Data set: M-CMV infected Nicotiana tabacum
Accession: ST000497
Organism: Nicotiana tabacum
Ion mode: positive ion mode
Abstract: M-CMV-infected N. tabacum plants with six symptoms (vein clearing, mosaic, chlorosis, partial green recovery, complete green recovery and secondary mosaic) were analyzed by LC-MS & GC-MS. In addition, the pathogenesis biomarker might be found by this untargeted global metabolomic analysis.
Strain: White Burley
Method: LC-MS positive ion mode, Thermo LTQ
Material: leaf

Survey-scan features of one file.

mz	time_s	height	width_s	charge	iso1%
852.2	343	1.2e4	2	-	-
764.9	343	9.2e3	5	-	-
318.5	343	9.1e3	3	-	-
936.7	343	9.0e3	4	-	-
600.9	343	4.7e4	2	-	-
838.9	343	4.4e4	5	1	63
881.7	343	4.3e4	12	-	-
833.2	343	4.2e4	5	-	-
816.4	343	3.8e4	3	1	66
836.5	343	2.6e4	3	-	-
806.8	343	2.5e4	5	-	-
623.6	343	2.4e4	2	-	-
818.9	343	2.4e4	3	-	-
641.8	343	2.3e4	7	1	42
599.5	343	1.9e4	3	-	-
865.9	343	1.7e4	3	-	-
757.8	343	1.6e4	5	-	-
619.9	343	1.6e4	8	-	-
427.6	343	1.6e4	2	-	-
931.9	343	1.5e4	4	-	-
753.9	343	1.4e4	3	-	-
961.6	343	1.4e4	3	-	-
754.7	343	1.3e4	10	-	-
846.1	343	1.3e4	4	-	-
755.9	343	1.2e4	4	-	-
197.2	343	1.1e4	5	-	-
938.1	343	1.1e4	10	-	-
844.9	343	1.1e4	2	-	-
855.7	343	1.1e4	7	-	-
761.0	343	1.1e4	2	-	-
769.7	343	1.1e4	5	-	-
992.4	343	9.1e3	2	-	-
660.6	343	9.0e3	4	-	-
964.6	343	8.9e3	2	-	-
150.2	343	8.6e3	8	-	-
311.4	344	4.2e4	2	1	25
305.4	344	4.1e4	2	-	-
290.3	344	3.0e4	2	-	-
825.8	344	2.9e4	3	-	-
829.1	344	2.5e4	3	-	-
896.8	344	2.4e4	3	1	49
743.3	344	1.3e4	5	-	-
761.9	344	1.3e4	7	-	-
610.3	344	1.3e4	3	-	-
233.3	344	1.2e4	4	-	-
179.3	344	1.1e4	3	-	-
955.8	344	1.0e4	8	-	-
742.5	344	1.0e4	6	-	-
834.1	344	3.6e4	6	-	-
357.4	344	2.7e4	2	1	34
568.2	344	2.4e4	2	1	44
317.3	344	1.5e4	2	-	-
973.3	344	9.8e3	3	-	-
900.2	344	8.8e3	4	-	-
832.4	344	5.2e4	3	-	-
686.3	344	4.4e4	4	1	45
816.7	344	3.3e4	6	1	76
822.8	344	1.5e4	16	-	-
448.3	344	1.1e4	4	-	-
447.3	344	1.0e4	3	-	-
669.6	344	9.8e3	3	-	-
827.8	345	3.8e4	3	-	-
975.9	345	3.5e4	4	1	53
911.8	345	3.1e4	16	1	53
913.8	345	1.7e4	10	-	-
688.4	345	1.4e4	3	-	-
792.9	345	1.3e4	6	-	-
784.8	345	3.6e4	7	-	-
994.1	345	2.3e4	7	1	68
969.9	345	1.5e4	3	1	78
820.8	345	1.3e4	13	-	-
920.8	345	1.2e4	2	-	-
984.4	345	9.3e3	3	-	-
817.9	346	3.5e4	4	-	-
635.1	346	2.7e4	4	-	-
579.0	346	1.4e4	2	-	-
705.2	346	1.2e4	4	-	-
790.9	346	1.1e4	3	-	-
989.1	346	1.1e4	3	-	-
752.6	346	9.8e3	12	-	-
968.6	346	9.7e3	6	-	-
400.5	346	9.6e3	2	-	-
948.1	346	4.6e4	4	-	-
611.8	346	3.8e4	2	-	-
835.5	346	3.7e4	5	-	-
489.2	346	3.5e4	2	-	-
748.7	346	3.1e4	2	1	60
634.0	346	2.3e4	3	-	-
946.0	346	2.2e4	6	-	-
996.6	346	1.6e4	3	-	-
770.7	346	1.5e4	4	-	-
656.8	346	1.5e4	3	-	-
823.6	346	1.4e4	12	-	-
838.4	346	1.2e4	4	-	-
566.9	346	1.1e4	2	-	-
658.8	346	1.1e4	7	-	-
325.4	346	1.1e4	4	-	-
678.9	346	9.4e3	6	-	-
988.2	346	8.6e3	5	-	-
416.4	346	8.6e3	5	-	-
